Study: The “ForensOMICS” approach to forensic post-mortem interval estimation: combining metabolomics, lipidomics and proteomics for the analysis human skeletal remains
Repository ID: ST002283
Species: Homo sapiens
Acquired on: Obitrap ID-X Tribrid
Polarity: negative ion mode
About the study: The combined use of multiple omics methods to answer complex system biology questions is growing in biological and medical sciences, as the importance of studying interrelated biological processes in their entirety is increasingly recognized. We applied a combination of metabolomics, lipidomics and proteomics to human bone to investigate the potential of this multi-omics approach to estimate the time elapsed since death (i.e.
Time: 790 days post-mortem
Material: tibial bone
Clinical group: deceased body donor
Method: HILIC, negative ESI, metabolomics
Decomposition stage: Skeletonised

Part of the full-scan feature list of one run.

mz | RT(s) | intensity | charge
660.823 | 741 | 2.5e4 | -
724.796 | 741 | 2.4e4 | -
1044.697 | 741 | 2.2e4 | -
690.765 | 741 | 2.1e4 | -
844.798 | 742 | 3.2e4 | -
793.658 | 742 | 2.5e4 | -
601.376 | 742 | 2.2e4 | -
377.294 | 742 | 2.1e4 | -
897.579 | 742 | 2.1e4 | -
849.628 | 743 | 3.2e4 | -
727.387 | 743 | 2.8e4 | -
906.694 | 743 | 2.2e4 | -
592.836 | 746 | 2.3e4 | -
774.804 | 747 | 4.3e4 | -
848.669 | 748 | 4.5e4 | -
1121.874 | 748 | 4.6e4 | 1
1116.876 | 748 | 4.4e4 | 1
836.769 | 748 | 2.2e4 | -
720.782 | 748 | 2.2e4 | -
782.828 | 748 | 2.1e4 | -
1052.873 | 749 | 3.1e4 | -
766.781 | 750 | 3.7e4 | -
409.289 | 751 | 5.2e4 | -
1028.685 | 751 | 2.6e4 | -
874.699 | 751 | 2.3e4 | -
894.649 | 751 | 1.1e5 | -
938.699 | 753 | 2.5e4 | -
724.870 | 753 | 2.1e4 | -
992.638 | 754 | 2.8e4 | -
634.888 | 754 | 2.6e4 | -
1197.000 | 754 | 2.3e4 | -
377.294 | 754 | 2.2e4 | -
830.535 | 754 | 2.1e4 | -
916.670 | 754 | 5.0e4 | -
938.628 | 755 | 9.8e4 | -
1174.017 | 755 | 9.4e4 | 1
871.631 | 755 | 6.8e4 | -
847.667 | 755 | 6.6e4 | -
1195.999 | 755 | 4.0e4 | -
1027.686 | 755 | 3.6e4 | -
